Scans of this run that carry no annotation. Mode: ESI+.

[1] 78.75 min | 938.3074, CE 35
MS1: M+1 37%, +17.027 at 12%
799.2968 100
919.5925 85
770.9565 55
633.4101 39
753.2717 30
661.4399 25
755.4080 21
781.2834 20
786.4094 18
550.4185 18
808.8038 17
875.5461 17
901.4852 17
817.1147 15
807.5061 15
679.0703 15
798.0922 15
481.5032 14

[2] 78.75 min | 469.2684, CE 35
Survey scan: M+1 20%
405.2711 100
437.3329 93
436.4195 6
419.3372 6
387.2813 6
451.3568 4
339.4083 3

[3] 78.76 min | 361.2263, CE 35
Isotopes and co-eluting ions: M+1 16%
343.2628 100
325.3057 11
277.1769 8
301.1851 4
319.3541 4
297.2963 4
283.1888 3
259.2400 3
241.1265 2

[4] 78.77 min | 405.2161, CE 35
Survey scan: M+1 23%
387.2720 100
377.2529 38
253.0977 22
359.2683 12
369.3670 9
275.2113 8
349.3158 7
341.2926 6
293.2131 6
263.1953 4
235.1740 3
281.2221 2

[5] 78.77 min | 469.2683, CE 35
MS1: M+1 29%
405.2509 100
437.2599 97
387.2952 7
419.4196 6
451.3158 5
339.3582 2

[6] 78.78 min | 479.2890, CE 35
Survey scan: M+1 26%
337.3031 100
461.4434 5
460.7322 2

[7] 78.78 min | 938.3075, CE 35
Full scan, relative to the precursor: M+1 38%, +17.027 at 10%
799.1722 100
919.2584 69
661.2512 41
633.4545 38
771.5772 34
816.8467 31
920.2301 30
807.4510 25
781.3451 19
786.5017 19
770.9510 17
873.2646 16
890.9166 14
768.5527 13
891.8494 13
679.3201 12
678.7013 12
675.4474 12

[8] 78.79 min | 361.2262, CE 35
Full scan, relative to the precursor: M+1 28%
343.2780 100
315.2595 12
325.2279 10
333.3455 10
277.3138 7
301.3723 4
297.3110 4
283.1907 4
259.2939 3
319.2885 3

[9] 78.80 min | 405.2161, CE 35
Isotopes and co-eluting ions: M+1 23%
387.2586 100
377.3044 39
253.2146 20
359.3165 11
369.3535 10
275.2292 8
349.3254 8
341.2831 6
263.1238 4
235.1925 4
293.2284 4
207.1846 2
281.1199 2

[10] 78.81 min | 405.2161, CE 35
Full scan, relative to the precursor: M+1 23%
387.2819 100
377.3293 33
388.2816 30
253.1382 20
378.3865 12
275.2700 9
359.3084 8
369.2502 8
293.1825 5
349.3101 5
263.1860 4
235.0809 4
341.2700 3
281.0906 3
254.1349 3
370.3339 3
360.3350 3
276.2735 2

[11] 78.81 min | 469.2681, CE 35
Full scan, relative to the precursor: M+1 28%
405.2681 100
437.2350 96
387.2871 6
419.4670 5
451.3571 4
339.3884 2

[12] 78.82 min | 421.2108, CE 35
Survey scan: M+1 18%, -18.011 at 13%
403.2927 100
273.1747 40
385.3071 23
291.1574 19
375.2776 19
227.0643 13
393.3349 7
251.0460 7
269.1496 6
357.3351 6
190.9585 6
223.0808 6
275.2256 5
252.9991 5
293.3012 5
139.0876 5
309.3104 5
209.0211 5

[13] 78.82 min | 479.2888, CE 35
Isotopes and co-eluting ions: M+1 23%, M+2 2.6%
337.3442 100
461.4124 8
451.2680 2

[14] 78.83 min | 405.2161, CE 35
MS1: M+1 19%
387.2877 100
377.3628 39
253.1668 23
359.3681 11
369.2715 10
275.2690 8
349.3116 8
341.3748 5
293.1555 5
263.1180 4
235.0504 4
281.2563 3

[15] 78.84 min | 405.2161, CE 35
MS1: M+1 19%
387.3283 100
377.3176 33
388.2667 22
253.1417 17
359.3069 9
369.2813 7
275.2681 7
378.4065 7
349.3292 5
293.1922 5
341.2928 4
263.1585 3
235.1101 3
281.1295 3
360.3496 3

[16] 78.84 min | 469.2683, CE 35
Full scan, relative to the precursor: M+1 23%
437.2651 100
405.3129 86
387.2856 7
451.4171 6
419.4002 5

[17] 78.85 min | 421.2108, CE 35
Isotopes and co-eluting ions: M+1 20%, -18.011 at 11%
403.2686 100
273.2276 39
385.3055 23
375.2042 22
291.1252 21
227.1738 12
402.2545 11
393.3646 9
138.9699 6
251.1056 6
253.0814 6
357.2676 6
275.2765 5
191.0312 5
269.1404 5
263.2278 5
225.1041 5
293.2297 5

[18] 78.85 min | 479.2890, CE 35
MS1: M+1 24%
337.3375 100
461.4064 6

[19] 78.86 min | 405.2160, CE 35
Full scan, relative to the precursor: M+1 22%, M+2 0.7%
387.2482 100
377.2886 40
253.1140 23
359.2777 12
369.2792 10
275.2341 8
349.3053 7
263.1953 5
293.0618 5
341.2708 4
235.1603 4
281.2410 3

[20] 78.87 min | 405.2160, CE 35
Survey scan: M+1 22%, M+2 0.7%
387.2905 100
377.3472 33
253.1505 17
388.2711 16
359.2862 9
275.2822 8
369.2935 7
349.3481 5
378.3700 5
263.1342 4
293.1857 4
341.3232 3
281.1390 3
235.2460 3

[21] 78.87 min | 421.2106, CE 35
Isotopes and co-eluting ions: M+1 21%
403.2940 100
273.1445 39
375.2965 24
385.3674 21
291.2383 18
227.1569 14
223.0268 9
357.1349 8
251.1471 7
269.2475 7
209.1666 7
393.4338 6
275.2989 5
252.9631 5
191.0938 5
138.8915 5
197.1486 5
377.4485 5

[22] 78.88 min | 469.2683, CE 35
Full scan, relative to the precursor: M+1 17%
437.2616 100
405.3253 92
387.2408 9
451.4076 6
419.3765 6
339.4144 3

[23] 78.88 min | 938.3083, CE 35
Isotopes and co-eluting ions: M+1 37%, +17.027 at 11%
799.4284 100
919.2618 79
901.3847 39
920.4564 30
771.2729 17
781.3811 15
661.3362 15
579.5476 13
891.5078 12
928.8207 10
808.7028 9
679.5829 9
789.3214 9
692.5633 8
786.5552 8
798.8215 8
728.4893 8
577.2176 7

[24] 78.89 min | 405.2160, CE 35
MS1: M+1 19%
387.2619 100
377.2885 38
253.1724 22
369.3009 11
359.2678 10
275.1397 9
349.3918 7
263.1828 6
341.2796 5
293.1874 5
235.1298 3
281.1882 3

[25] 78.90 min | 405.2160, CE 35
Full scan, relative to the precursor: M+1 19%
387.3158 100
377.3716 34
388.2871 32
253.1353 19
378.3677 9
359.3123 9
275.1935 8
369.3098 7
293.1911 5
349.3285 5
263.1306 5
341.3096 4
235.1295 4
254.2220 3
360.3223 3
281.1840 3
370.2969 2
276.3255 2

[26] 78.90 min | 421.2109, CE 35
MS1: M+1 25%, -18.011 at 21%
403.3015 100
273.1936 44
375.2607 25
385.3884 24
291.1597 22
227.1863 15
223.0038 11
251.0928 10
357.3566 7
139.1057 7
393.4130 7
275.3302 6
193.0753 6
269.1994 6
209.1093 6
191.0379 5
237.1054 5
309.2699 5

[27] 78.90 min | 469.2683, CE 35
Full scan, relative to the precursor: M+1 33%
437.2655 100
405.2635 99
451.3364 8
387.2950 8
419.3308 7
339.2573 3
423.3526 2

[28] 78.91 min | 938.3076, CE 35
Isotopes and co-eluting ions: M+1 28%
919.4133 100
799.2814 90
781.3516 16
817.4288 15
901.4996 15
711.3683 12
786.6502 10
902.3345 10
875.5836 10
679.4691 9
753.4306 9
818.5606 8
729.5038 8
920.6003 8
736.4503 7
891.6270 6
621.7344 6
914.5245 6

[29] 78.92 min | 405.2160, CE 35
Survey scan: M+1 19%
387.2608 100
377.2715 40
253.1167 23
359.3112 12
369.3165 10
275.2690 9
349.3176 8
293.1650 5
341.3025 5
235.1768 4
263.1922 4
281.1874 3
257.1280 2

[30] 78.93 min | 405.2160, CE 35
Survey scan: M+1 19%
387.2944 100
377.3304 34
253.1821 18
388.2812 15
359.3360 9
369.3129 8
275.2912 8
349.3525 5
293.2151 5
378.4594 5
263.1429 4
341.2933 4
281.1589 3
235.1550 3

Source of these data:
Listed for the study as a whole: Petroselinum crispum, blank sample
Instrument: LTQ-FT (Thermo Fisher Scientific)
This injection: organism: Petroselinum crispum; cultivar: Paramount; treatment: cultivation shelf grown, 15N labeled; tissue: root
Project: LC-MS analysis of parsley
